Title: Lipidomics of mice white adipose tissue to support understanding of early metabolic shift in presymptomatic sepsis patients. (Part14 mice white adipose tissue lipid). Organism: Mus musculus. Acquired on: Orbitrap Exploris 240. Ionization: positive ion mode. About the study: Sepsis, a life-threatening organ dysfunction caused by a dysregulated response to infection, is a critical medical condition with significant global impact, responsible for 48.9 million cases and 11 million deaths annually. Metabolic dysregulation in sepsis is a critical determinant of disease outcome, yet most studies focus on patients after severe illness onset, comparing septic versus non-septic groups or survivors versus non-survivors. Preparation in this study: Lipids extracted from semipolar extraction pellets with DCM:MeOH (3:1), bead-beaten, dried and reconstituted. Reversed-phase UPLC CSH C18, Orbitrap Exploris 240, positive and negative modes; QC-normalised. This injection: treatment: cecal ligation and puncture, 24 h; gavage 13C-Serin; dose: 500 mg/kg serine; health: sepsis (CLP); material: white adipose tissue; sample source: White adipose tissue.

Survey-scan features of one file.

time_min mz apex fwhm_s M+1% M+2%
13.87 1079.287 3.8e5 8 - -
13.87 1243.172 3.4e5 4 - -
13.87 1218.253 3.2e5 3 - -
13.87 258.098 2.3e5 6 - -
13.87 1189.353 2.1e5 5 - -
13.88 810.682 1.6e6 4 71 28
13.88 634.540 4.5e5 7 - -
13.88 710.395 2.5e5 5 - -
13.88 786.603 2.3e5 5 - -
13.88 843.668 2.3e5 5 - -
13.88 611.186 1.9e5 20 - -
13.89 578.587 1.4e6 4 42 -
13.89 651.676 8.1e5 4 64 -
13.89 950.800 7.2e5 4 83 -
13.89 1444.381 6.2e5 3 135 -
13.89 263.237 4.1e5 7 - -
13.89 728.500 4.1e5 13 - -
13.89 685.204 3.3e5 30 - -
13.89 644.501 3.0e5 8 - -
13.89 1286.272 2.7e5 6 79 -
13.89 1306.057 2.7e5 3 - -
13.89 1322.321 2.7e5 3 121 -
13.89 684.613 2.6e5 5 - -
13.89 641.511 2.4e5 14 - -
13.89 625.238 2.3e5 5 - -
13.89 1343.333 2.3e5 5 - -
13.90 647.561 2.6e6 3 57 -
13.90 789.684 1.8e6 4 48 -
13.90 1082.254 1.2e6 3 97 82
13.90 367.321 1.1e6 4 - -
13.90 784.668 1.1e6 3 66 54
13.90 691.605 7.1e5 3 - -
13.90 750.559 6.9e5 30 - -
13.90 806.648 5.9e5 3 - -
13.90 756.635 5.8e5 4 - -
13.90 748.645 5.3e5 4 71 -
13.90 922.771 5.2e5 5 72 -
13.90 1307.061 4.1e5 3 - -
13.90 1269.259 3.6e5 4 - -
13.90 1340.335 3.1e5 3 - -
13.90 772.644 2.3e5 5 - -
13.90 979.836 2.3e5 4 - -
13.90 702.214 2.2e5 6 - -
13.90 424.363 2.1e5 4 - -
13.91 730.597 1.1e6 7 57 -
13.91 731.513 6.5e5 3 44 -
13.91 678.603 4.5e5 3 - -
13.91 722.628 4.0e5 7 69 -
13.91 371.241 3.9e5 5 - -
13.91 1446.260 3.5e5 6 86 -
13.92 698.255 1.1e6 5 - -
13.92 699.256 8.0e5 5 - -
13.92 700.254 7.2e5 5 42 -
13.93 719.702 2.2e6 4 50 -
13.93 628.603 2.2e6 4 47 -
13.93 684.570 5.2e5 5 - -
13.93 526.431 4.2e5 124 - -
13.93 758.222 3.5e5 10 - -
13.93 361.366 3.1e5 123 - -
13.94 708.512 2.4e6 21 - -
13.94 1174.302 7.6e5 3 72 98
13.94 624.237 5.0e5 32 - -
13.94 1118.330 3.2e5 5 - -
13.94 556.442 2.8e5 20 - -
13.94 614.484 2.5e5 21 - -
13.95 620.598 2.2e6 3 40 -
13.95 1190.315 1.9e6 5 106 100
13.95 1130.349 1.9e6 4 105 101
13.95 722.528 1.8e6 25 - -
13.95 1261.373 1.8e6 4 - -
13.95 1221.532 1.5e6 3 - -
13.95 1242.275 1.3e6 3 85 81
13.95 203.086 1.2e6 5 - -
13.95 642.580 1.1e6 3 44 -
13.95 1241.274 1.0e6 3 - -
13.95 1247.355 9.4e5 3 - -
13.95 1116.242 9.2e5 3 94 98
13.95 827.700 8.6e5 5 61 -
13.95 299.062 7.8e5 5 - -
13.95 1186.309 7.1e5 4 74 -
13.95 602.588 7.1e5 3 - -
13.95 355.070 6.0e5 5 - -
13.95 693.688 5.8e5 4 60 -
13.95 1116.337 5.6e5 12 - -
13.95 268.978 5.5e5 3 - -
13.95 285.010 4.5e5 3 - -
13.95 1205.324 4.2e5 3 - -
13.95 354.285 4.2e5 10 - -
13.95 751.561 4.1e5 35 - -
13.95 1236.359 3.9e5 3 - -
13.95 1104.322 3.6e5 3 - -
13.95 305.581 3.6e5 3 - -
13.95 305.591 3.5e5 3 - -
13.95 305.091 3.3e5 3 - -
13.95 305.341 3.3e5 3 - -
13.95 724.534 2.9e5 9 - -
13.95 686.202 2.8e5 12 - -
13.95 1369.261 2.8e5 7 - -
13.95 848.515 2.2e5 18 - -
13.95 408.368 2.0e5 19 - -
